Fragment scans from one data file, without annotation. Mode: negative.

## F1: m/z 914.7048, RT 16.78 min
584.750 <10000>
566.738 <6538>
620.771 <5718>
96.970 <4624>
602.765 <4009>
216.928 <3833>
628.685 <3733>
646.701 <3621>
559.946 <3279>
336.771 <3232>

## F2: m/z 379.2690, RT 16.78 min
139.007 <10000>
302.143 <6768>
145.177 <5273>
87.009 <4751>
65.019 <4272>

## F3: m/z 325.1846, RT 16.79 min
325.185 <10000>
183.013 <286>
74.980 <67>
94.999 <65>

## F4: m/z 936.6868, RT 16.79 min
668.685 <10000>
686.701 <4275>
96.970 <3889>
704.708 <3625>
584.751 <3381>
588.719 <3228>
164.950 <2905>
453.054 <2825>
886.783 <2783>
257.913 <2764>

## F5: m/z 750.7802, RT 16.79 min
456.847 <10000>
438.840 <6147>
420.826 <5293>
96.970 <3530>
194.947 <1643>
216.928 <1511>
402.816 <1490>
176.936 <1412>
318.877 <1410>
638.170 <1032>

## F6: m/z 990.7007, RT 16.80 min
598.790 <10000>
96.970 <3179>
580.782 <3152>
841.146 <2937>
304.160 <2576>
111.946 <2042>

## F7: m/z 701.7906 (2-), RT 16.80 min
194.946 <10000>
176.936 <6533>
718.747 <6299>
96.970 <6187>
602.760 <2432>
216.928 <2382>
101.274 <1595>
155.299 <1552>
427.686 <1509>
347.906 <1482>

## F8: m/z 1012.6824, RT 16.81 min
96.970 <10000>
566.736 <8296>
477.498 <6597>
282.230 <6313>
87.964 <5908>
197.987 <5718>
103.896 <5688>
77.987 <5488>

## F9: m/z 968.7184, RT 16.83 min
576.805 <10000>
540.670 <2742>
478.832 <2410>
442.810 <2386>
460.820 <2277>
270.294 <2134>
141.957 <1980>
90.867 <1927>

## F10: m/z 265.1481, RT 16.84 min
265.148 <10000>
96.960 <2632>
144.992 <155>
184.176 <86>

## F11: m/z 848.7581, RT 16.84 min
456.846 <10000>
194.947 <4480>
438.832 <2754>
558.399 <2600>
553.897 <2563>
155.931 <2488>
141.954 <2052>
133.949 <1982>

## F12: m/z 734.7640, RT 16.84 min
96.970 <10000>
194.947 <3442>
176.936 <3381>
198.919 <3000>
730.850 <2900>
157.848 <2163>
62.913 <1720>

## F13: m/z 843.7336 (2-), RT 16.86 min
194.946 <10000>
1669.309 <8325>
288.622 <6636>
216.927 <5845>
188.553 <5327>
176.936 <4983>
234.716 <4949>
198.919 <4653>
171.578 <4343>
144.017 <4150>

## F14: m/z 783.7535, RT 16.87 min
96.970 <10000>
194.946 <3560>
176.936 <3259>
217.888 <2358>
603.339 <2314>
580.759 <2250>
519.008 <2220>
538.859 <2206>
414.946 <2180>
66.095 <2057>

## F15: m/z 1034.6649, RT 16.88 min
668.685 <10000>
704.718 <7231>
145.158 <4565>
244.017 <4543>
222.773 <4495>

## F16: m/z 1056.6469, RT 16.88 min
451.459 <10000>
542.717 <8862>
109.896 <8745>
275.700 <8271>

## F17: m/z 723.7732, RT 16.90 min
96.970 <10000>
176.936 <6743>
194.947 <6421>
78.959 <1693>
454.002 <1454>

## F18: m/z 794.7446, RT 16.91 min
526.745 <10000>
544.755 <9209>
96.970 <7500>
562.766 <7124>
464.787 <6602>
580.775 <5659>
598.788 <2949>
194.947 <1854>
78.959 <1831>
198.919 <1810>

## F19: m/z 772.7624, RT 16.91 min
442.809 <10000>
460.817 <6577>
478.829 <6128>
424.798 <4526>
96.970 <4099>
576.809 <3005>
522.774 <1735>
194.947 <1567>
540.783 <1442>
176.936 <1260>

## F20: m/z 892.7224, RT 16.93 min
598.785 <10000>
544.759 <7651>
580.777 <6426>
562.770 <5508>
194.947 <2681>
442.810 <2272>
96.969 <2028>
561.902 <1985>
214.117 <1652>

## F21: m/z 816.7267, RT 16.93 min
566.738 <10000>
584.748 <3955>
602.758 <3765>
96.969 <2795>
581.277 <2778>
604.464 <2751>
587.913 <2646>
548.864 <2573>
165.154 <2400>
87.005 <2358>

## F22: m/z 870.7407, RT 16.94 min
96.970 <10000>
576.805 <9888>
194.946 <8105>
442.811 <7441>
460.816 <6826>
176.936 <6753>
478.825 <6030>
181.950 <5811>
349.350 <5288>
330.140 <5210>

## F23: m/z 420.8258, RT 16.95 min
80.965 <10000>
366.434 <5723>
230.180 <5542>
65.087 <4958>
77.891 <4189>

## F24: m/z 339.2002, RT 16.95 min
339.200 <10000>
96.970 <1052>
198.918 <359>
70.908 <289>
61.891 <253>

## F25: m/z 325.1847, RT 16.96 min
325.185 <10000>
183.013 <192>
309.963 <85>
56.065 <78>
73.904 <74>

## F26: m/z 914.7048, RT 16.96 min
566.735 <10000>
602.758 <8530>
620.772 <7739>
96.970 <5757>
663.227 <5630>
334.166 <5576>
224.115 <5449>
176.934 <5361>
222.243 <5176>
299.205 <5132>

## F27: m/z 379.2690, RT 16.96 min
139.007 <10000>
259.773 <5703>
106.916 <5547>
91.598 <5205>
73.208 <5005>

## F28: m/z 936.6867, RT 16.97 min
650.676 <10000>
686.693 <7402>
760.500 <6831>
704.704 <6826>
403.200 <6816>
239.735 <6714>
404.093 <6201>
221.211 <6182>
105.140 <5610>
432.830 <5581>

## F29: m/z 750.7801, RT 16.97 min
456.845 <10000>
420.827 <6431>
438.836 <6113>
96.970 <3342>
216.928 <1976>
402.813 <1968>
194.948 <1630>
735.126 <1234>
336.888 <1183>
176.935 <994>

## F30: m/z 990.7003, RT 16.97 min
598.790 <10000>
96.970 <5396>
369.166 <5298>
82.019 <4204>

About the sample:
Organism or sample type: Homo sapiens
MS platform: Thermo Q Exactive Orbitrap
Sample: strain: LNCaP AI; method: negative polarity, reversed-phase C18; material: LNCaP AI cells; extract: butanol-methanol (1:1); chromatography: Reversed phase; Acquity CSH C18 (100 x 2.1mm, 1.7um)
Dataset: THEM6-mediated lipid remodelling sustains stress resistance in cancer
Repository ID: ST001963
